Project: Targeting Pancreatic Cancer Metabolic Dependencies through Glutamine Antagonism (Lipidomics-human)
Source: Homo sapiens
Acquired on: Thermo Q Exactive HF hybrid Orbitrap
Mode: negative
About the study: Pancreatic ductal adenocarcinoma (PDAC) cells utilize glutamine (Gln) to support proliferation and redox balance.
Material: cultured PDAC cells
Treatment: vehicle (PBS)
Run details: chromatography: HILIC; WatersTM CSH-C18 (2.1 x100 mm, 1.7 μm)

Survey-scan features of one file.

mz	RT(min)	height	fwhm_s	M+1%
91.005	4.82	2.0e4	28	-
188.938	4.84	2.3e4	20	-
77.779	4.84	1.8e4	10	-
118.040	4.87	1.0e5	5	-
105.044	4.87	1.0e5	5	-
147.067	4.87	4.0e4	7	-
175.061	4.87	3.7e4	7	-
189.077	4.87	2.8e4	38	-
138.066	4.87	2.1e4	18	-
121.533	4.89	2.2e4	8	-
170.996	4.91	3.6e4	35	-
134.864	4.91	2.2e4	67	-
157.122	4.93	3.9e4	63	-
228.931	4.93	2.9e4	138	-
94.963	4.96	4.1e4	22	-
125.899	4.96	2.8e4	15	-
162.959	4.98	3.4e4	20	-
167.057	4.98	2.0e4	26	-
169.097	5.00	4.7e4	14	-
188.938	5.00	2.8e4	72	-
106.021	5.07	4.0e4	10	-
148.050	5.07	3.2e4	15	-
107.055	5.07	2.9e4	14	-
107.016	5.07	1.9e4	12	-
94.996	5.09	4.0e4	26	-
77.755	5.09	1.8e4	14	-
137.034	5.11	3.9e4	15	-
150.055	5.14	4.0e4	13	-
122.966	5.14	3.0e4	77	-
133.963	5.14	2.3e4	11	-
137.034	5.14	2.2e4	13	-
148.051	5.16	5.2e4	14	-
186.078	5.16	5.2e4	34	-
147.066	5.16	3.8e4	7	-
108.019	5.16	2.0e4	14	-
169.097	5.21	3.8e4	33	-
114.935	5.23	7.8e4	17	-
162.959	5.25	3.6e4	42	-
121.531	5.25	2.2e4	10	-
156.942	5.28	9.6e4	70	-
191.082	5.28	5.1e4	22	-
135.970	5.28	3.6e4	114	-
157.051	5.32	5.6e4	24	-
106.060	5.32	4.8e4	11	-
163.061	5.32	4.1e4	11	-
94.996	5.32	3.7e4	11	-
159.066	5.32	3.5e4	30	-
107.055	5.32	2.5e4	8	-
121.486	5.32	2.3e4	6	-
107.016	5.32	2.1e4	7	-
150.066	5.32	1.9e4	22	-
114.936	5.35	5.0e4	10	-
125.898	5.37	2.8e4	10	-
198.953	5.37	1.8e4	76	-
121.532	5.39	3.2e4	16	-
93.017	5.39	2.1e4	93	-
168.021	5.41	6.9e4	15	-
94.963	5.41	4.8e4	8	-
157.123	5.41	3.6e4	38	-
91.005	5.41	2.1e4	9	-
204.065	5.43	5.2e4	16	8
206.009	5.43	4.3e4	19	-
79.956	5.43	4.1e4	20	-
125.899	5.46	4.1e4	29	-
121.508	5.46	1.8e4	7	-
355.024	5.48	1.1e5	13	8
171.067	5.48	6.5e4	15	7
163.062	5.48	5.6e4	21	-
106.059	5.48	5.4e4	16	-
94.996	5.48	4.6e4	19	-
167.017	5.48	4.6e4	17	-
121.487	5.48	3.6e4	6	-
147.066	5.48	3.2e4	7	-
175.061	5.48	2.5e4	16	-
77.754	5.48	2.5e4	7	-
121.510	5.48	2.5e4	13	-
77.777	5.48	2.5e4	8	-
107.055	5.48	2.5e4	15	-
172.062	5.48	2.3e4	6	-
121.532	5.48	2.2e4	12	-
239.985	5.48	2.0e4	16	-
177.078	5.48	2.0e4	28	-
94.991	5.48	1.9e4	11	-
79.956	5.50	7.0e4	20	-
339.982	5.50	6.4e4	19	11
250.994	5.50	6.2e4	19	-
186.078	5.50	3.3e4	15	-
87.044	5.50	2.7e4	68	-
159.067	5.50	2.6e4	8	-
110.035	5.50	2.4e4	13	-
175.062	5.50	2.4e4	31	-
77.789	5.50	2.2e4	7	-
417.959	5.50	2.0e4	16	-
77.743	5.50	1.9e4	6	-
198.954	5.50	1.9e4	32	-
252.087	5.53	8.1e4	20	14
170.996	5.53	4.1e4	39	-
77.778	5.53	2.7e4	9	-
77.755	5.53	2.3e4	11	-
121.028	5.53	2.0e4	16	-
